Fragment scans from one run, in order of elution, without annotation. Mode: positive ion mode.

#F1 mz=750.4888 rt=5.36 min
83.0899	1
100.1132	4
184.0718	3
539.2388	1
566.4881	2
567.4298	1
567.4564	1
567.4980	7
595.3129	1
595.3381	1
651.3647	4
651.3915	2
664.4656	1
691.4852	11
692.5602	1
719.5326	2
723.5416	2
750.4884	100

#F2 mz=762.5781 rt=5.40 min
184.0726	19
704.5193	100
762.5755	47

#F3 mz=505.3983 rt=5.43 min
59.0625	39
117.0408	2
470.3807	5
505.3982	100

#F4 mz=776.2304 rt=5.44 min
207.0319	3
223.0630	9
266.9980	10
281.0504	25
297.0824	9
341.0177	23
355.0693	56
371.1012	59
389.1104	4
415.0342	4
429.0883	34
445.1193	34
503.1068	24
519.1385	9
741.1950	24
776.2289	100

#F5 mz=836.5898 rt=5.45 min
184.0722	12
778.5351	100
836.5911	42

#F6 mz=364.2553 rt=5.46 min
55.0544	2
82.0670	2
84.0825	1
100.1167	5
118.9246	9
162.9459	21
222.0160	6
250.2494	22
263.1406	9
263.1929	3
279.1868	7
281.1685	11
294.2083	5
322.1796	4
322.2151	10
329.2430	4
355.2521	24
364.2528	100

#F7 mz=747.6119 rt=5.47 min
184.0736	37
689.5572	100
747.6024	59

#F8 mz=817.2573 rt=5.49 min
59.0633	7
179.1058	10
184.0721	4
219.1729	12
470.2180	4
490.2799	2
582.3481	5
632.3334	3
688.3795	7
730.5150	7
730.5386	14
744.4797	3
749.5609	3
759.5662	8
800.4988	2
800.5269	11
800.5531	2
817.2558	100

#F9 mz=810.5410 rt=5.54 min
184.0721	13
339.2896	6
576.5018	6
625.5151	100
693.4381	4
752.5181	19

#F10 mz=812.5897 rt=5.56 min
184.0731	21
627.5267	7
752.5150	6
754.5304	100
794.6082	4
812.5925	41

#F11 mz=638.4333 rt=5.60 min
88.1131	8
453.1185	6
509.1842	18
565.2468	17
621.3065	100
638.4255	42

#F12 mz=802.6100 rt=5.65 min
219.1738	100
220.1772	61
619.4678	11
729.4636	5
743.4598	12
785.5260	35

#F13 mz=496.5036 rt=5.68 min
283.1772	4
414.2798	4
419.3508	9
461.3711	4
479.3705	8
479.4832	100
496.5059	24

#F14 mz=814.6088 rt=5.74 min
184.0730	13
756.5511	100
814.6003	25

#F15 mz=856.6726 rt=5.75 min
184.0736	55
579.5280	13
591.3931	5
756.5511	57
757.5547	100
783.5706	6
839.5565	4
856.6835	11

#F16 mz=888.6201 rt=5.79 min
184.0731	13
341.3086	8
627.5287	15
628.5379	100
703.5510	4
703.5842	4
830.5643	90

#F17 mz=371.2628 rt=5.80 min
86.0957	1
107.0833	2
111.0429	1
118.9223	3
129.0576	3
136.9321	2
162.9466	27
163.9525	2
222.0138	7
222.0267	6
264.2650	5
264.2793	2
362.2605	31
371.2650	100

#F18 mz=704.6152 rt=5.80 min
86.0986	4
125.0008	10
184.0733	100
185.0758	47
686.5669	18
702.3292	7

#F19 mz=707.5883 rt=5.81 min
184.0733	18
185.0766	10
186.0775	10
187.0811	3
689.5742	1
704.5772	1
707.5853	100

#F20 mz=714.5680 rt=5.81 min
184.0726	35
542.4897	22
573.4861	73
666.4791	32
703.5716	100
704.5757	5

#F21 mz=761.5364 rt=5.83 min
184.0735	25
703.5721	100
761.5451	7

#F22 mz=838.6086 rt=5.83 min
184.0730	11
780.5508	100
838.5994	25

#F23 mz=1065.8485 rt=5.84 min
184.0738	12
542.4980	6
666.4709	13
703.5685	100
725.5528	61

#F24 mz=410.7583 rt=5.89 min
319.1960	100
410.7625	37

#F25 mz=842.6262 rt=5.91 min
184.0729	12
783.5716	14
784.5752	100

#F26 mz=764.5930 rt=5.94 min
184.0731	15
337.2737	9
623.5007	100
706.5366	34

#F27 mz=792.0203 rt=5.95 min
184.0725	16
369.3515	100
370.3545	94
386.3700	5
404.3914	46
405.3926	37
595.4584	5
596.4715	6
603.5312	6
608.4794	5
622.4839	7
627.5251	7
629.5336	6
745.4779	7
746.4716	9
751.5615	9
778.5356	31
779.5385	25

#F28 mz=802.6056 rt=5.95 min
184.0735	25
219.1733	31
220.1781	11
619.4686	38
743.4607	39
744.5499	100
785.5281	6

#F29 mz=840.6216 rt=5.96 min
184.0731	13
782.5663	100

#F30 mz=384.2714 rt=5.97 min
86.1016	1
88.1137	1
118.9233	2
121.1044	1
136.9275	2
162.9463	17
184.0784	2
222.0199	6
253.1616	2
255.1288	3
262.2533	10
264.2721	3
265.1577	3
322.2356	2
345.7270	1
354.7386	1
375.2647	21
384.2707	100

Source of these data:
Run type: pooled QC
Method: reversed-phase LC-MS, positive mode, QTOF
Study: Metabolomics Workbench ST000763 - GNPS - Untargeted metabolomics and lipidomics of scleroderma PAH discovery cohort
